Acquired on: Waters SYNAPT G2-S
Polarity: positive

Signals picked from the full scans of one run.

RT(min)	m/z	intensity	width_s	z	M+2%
5.36	841.978	1.2e3	6	-	-
5.36	830.986	1.1e3	5	-	-
5.36	256.065	1.0e3	5	-	-
5.36	814.492	8.2e2	6	-	-
5.36	160.033	7.6e2	6	-	-
5.36	570.049	7.5e2	5	-	-
5.36	801.479	6.6e2	4	-	-
5.36	408.955	6.2e2	7	-	-
5.36	366.974	5.9e2	9	-	-
5.36	418.987	4.9e2	7	-	-
5.36	816.057	4.7e2	4	-	-
5.36	584.982	3.5e2	6	-	-
5.38	649.988	1.4e3	7	-	-
5.38	309.055	1.0e3	10	-	-
5.38	281.060	9.1e2	5	-	-
5.38	743.971	5.9e2	7	-	-
5.38	572.960	5.8e2	7	-	-
5.38	812.953	5.6e2	7	-	-
5.38	738.968	5.5e2	5	-	-
5.38	749.490	3.8e2	7	-	-
5.41	614.174	1.5e3	5	-	-
5.41	554.154	1.3e3	5	-	-
5.41	195.023	1.2e3	4	-	-
5.41	120.966	1.1e3	10	-	-
5.41	718.156	9.8e2	4	-	-
5.41	270.106	9.0e2	5	-	-
5.41	349.034	8.4e2	4	-	-
5.41	248.125	6.5e2	5	-	-
5.41	726.931	5.0e2	8	-	-
5.41	177.013	4.3e2	4	-	-
5.41	219.034	3.7e2	10	-	-
5.43	180.138	1.6e3	5	-	-
5.43	109.101	1.4e3	5	-	-
5.43	444.160	1.3e3	3	-	-
5.43	466.142	1.3e3	4	-	-
5.43	251.137	7.0e2	5	-	-
5.43	202.054	6.5e2	3	-	-
5.43	170.081	6.4e2	5	-	-
5.44	467.161	1.5e3	5	-	-
5.44	150.055	1.2e3	5	-	-
5.44	192.024	1.1e3	10	-	-
5.44	326.085	9.5e2	4	-	-
5.44	158.092	9.2e2	4	-	-
5.44	134.096	8.2e2	4	-	-
5.44	779.146	7.0e2	10	-	-
5.44	423.197	6.4e2	6	-	-
5.44	212.103	5.2e2	6	-	-
5.44	481.152	4.8e2	4	-	-
5.44	197.128	3.3e2	6	-	-
5.44	270.129	3.3e2	5	-	-
5.46	239.138	1.3e3	4	-	-
5.46	295.126	5.8e2	5	-	-
5.46	162.013	4.9e2	6	-	-
5.48	174.013	5.9e2	7	-	-
5.50	309.140	9.1e2	5	-	-
5.50	180.990	7.1e2	5	-	-
5.50	331.122	5.0e2	4	-	-
5.50	230.044	3.7e2	4	-	-
5.51	123.055	1.4e3	7	-	-
5.51	411.159	7.7e2	7	-	-
5.51	287.159	7.5e2	4	-	-
5.53	347.125	4.6e2	6	-	-
5.53	780.150	3.9e2	11	-	-
5.53	209.116	3.6e2	12	-	-
5.53	705.128	3.5e2	8	-	-
5.55	559.378	1.4e3	5	1	-
5.55	279.169	4.4e2	6	-	-
5.55	331.039	4.3e2	4	-	-
5.55	800.243	4.2e2	9	1	28
5.56	799.243	4.8e2	30	-	-
5.58	515.535	1.2e3	42	-	-
5.58	245.149	7.3e2	6	1	-
5.58	139.123	4.9e2	9	-	-
5.58	227.125	3.9e2	5	-	-
5.58	762.212	3.4e2	16	1	-
5.60	166.085	1.2e3	7	-	-
5.60	266.174	7.8e2	5	-	-
5.60	191.105	3.9e2	5	-	-
5.60	303.189	3.7e2	5	-	-
5.60	230.248	3.7e2	21	-	-
5.62	205.136	1.4e3	5	1	-
5.62	158.129	1.1e3	7	-	-
5.62	321.114	9.8e2	7	-	-
5.62	431.095	9.1e2	7	-	-
5.62	427.134	7.9e2	7	1	-
5.62	255.065	7.3e2	5	-	-
5.62	219.133	4.6e2	7	-	-
5.62	226.115	4.5e2	4	-	-
5.62	364.097	4.3e2	4	-	-
5.63	270.155	4.5e2	5	-	-
5.63	134.081	4.1e2	6	-	-
5.65	236.148	1.1e3	5	-	-
5.65	378.981	5.7e2	6	-	-
5.65	835.231	4.8e2	22	-	-
5.65	780.140	4.0e2	14	-	-
5.68	186.087	1.2e3	5	-	-
5.68	174.088	5.7e2	16	-	-
5.68	164.995	5.2e2	6	-	-
5.68	326.376	4.9e2	19	-	-
5.68	761.208	4.2e2	8	-	-
5.70	157.060	1.2e3	12	-	-
5.70	111.055	7.8e2	13	-	-
5.70	297.145	4.4e2	10	-	-
5.70	251.138	3.4e2	11	-	-
5.71	255.133	1.4e3	7	-	-
5.71	262.037	1.3e3	4	-	-
5.71	216.032	1.2e3	6	-	-
5.71	136.075	5.7e2	6	-	-
5.71	612.173	3.8e2	13	-	-
5.71	516.539	3.7e2	26	-	-
5.71	321.974	3.5e2	5	-	-
5.73	333.141	1.3e3	4	-	-
5.73	268.299	1.2e3	39	-	-
5.73	183.073	1.2e3	3	-	-
5.73	355.261	1.0e3	4	-	-
5.73	550.626	7.9e2	23	1	-
5.73	307.135	7.3e2	4	-	-
5.73	140.069	5.6e2	6	-	-
5.73	373.272	5.4e2	4	-	-
5.73	781.144	4.2e2	22	-	-
5.73	130.086	4.0e2	5	-	-
5.73	593.324	3.6e2	4	-	-
5.75	362.368	1.6e3	70	-	-
5.75	146.117	9.9e2	5	-	-
5.75	835.237	7.3e2	7	-	-
5.75	294.177	4.5e2	7	-	-
5.75	230.114	4.1e2	6	-	-
5.75	290.122	3.7e2	15	-	-
5.75	217.117	3.5e2	4	-	-
5.76	254.109	1.1e3	5	-	-
5.76	114.091	7.1e2	5	-	-
5.76	294.180	6.3e2	7	-	-
5.76	727.367	4.3e2	5	1	-
5.78	221.127	1.3e3	5	-	-
5.78	209.128	5.5e2	10	-	-
5.78	230.102	4.7e2	11	-	-
5.78	229.117	4.0e2	5	-	-
5.78	169.097	3.3e2	9	-	-
5.80	269.109	9.6e2	5	-	-
5.80	242.101	9.0e2	4	-	-
5.80	487.504	7.1e2	39	-	-
5.80	100.075	5.6e2	11	-	-
5.80	190.096	3.3e2	5	-	-
5.80	309.056	3.3e2	4	-	-
5.80	836.242	3.3e2	21	-	-
5.82	146.081	1.0e3	5	-	-
5.82	402.127	4.6e2	7	-	-
5.82	121.039	4.1e2	4	-	-
5.82	278.123	3.8e2	5	-	-
5.83	279.169	9.3e2	7	-	-
5.83	163.061	6.4e2	5	-	-
5.83	299.109	4.8e2	7	-	-
5.83	214.118	4.8e2	4	-	-
5.83	157.096	4.7e2	4	-	-
5.83	171.077	4.1e2	7	-	-
5.83	315.085	3.8e2	6	-	-
5.83	255.094	3.5e2	4	-	-
5.83	186.105	3.5e2	4	-	-
5.83	175.107	3.4e2	5	-	-
5.83	189.087	3.4e2	4	-	-
5.85	297.142	8.1e2	11	-	-
5.85	187.107	6.3e2	5	-	-
5.85	402.121	4.7e2	8	-	-
5.85	250.111	4.2e2	7	-	-
5.85	194.117	3.9e2	9	-	-
5.87	220.069	9.5e2	4	-	-
5.87	258.024	5.3e2	3	-	-
5.87	118.086	4.0e2	7	-	-
5.87	227.138	3.9e2	13	-	-
5.88	285.334	4.7e2	9	-	-
5.90	307.099	4.7e2	5	-	-
5.90	687.191	4.2e2	11	-	-
5.90	269.302	3.5e2	25	-	-
5.92	187.044	1.7e3	5	-	-
5.92	181.037	1.4e3	6	-	-
5.92	203.019	9.2e2	5	-	-
5.92	146.092	3.7e2	5	-	-
5.92	178.950	3.5e2	6	-	-
5.95	215.138	8.0e2	8	-	-
5.95	202.081	3.7e2	5	-	-
5.96	214.117	1.4e3	3	-	-
5.96	153.041	1.2e3	5	-	-
5.96	482.292	1.0e3	5	-	-
5.96	413.121	9.2e2	4	-	-
5.96	282.180	8.3e2	5	-	-
5.96	104.070	7.8e2	5	-	-
5.96	196.096	6.7e2	6	-	-
5.96	125.071	6.4e2	7	-	-
5.96	252.158	4.8e2	6	-	-
5.98	200.103	1.6e3	6	-	-
5.98	239.137	1.1e3	6	-	-
5.98	283.139	7.1e2	4	-	-
5.98	267.134	4.6e2	4	-	-
5.98	838.352	4.4e2	4	2	-
5.98	272.077	4.0e2	4	-	-
5.98	182.092	3.8e2	5	-	-
6.00	204.134	1.4e3	6	-	-
6.00	127.050	1.4e3	5	-	-
6.00	413.995	7.7e2	3	-	-
6.00	242.112	6.5e2	4	-	-
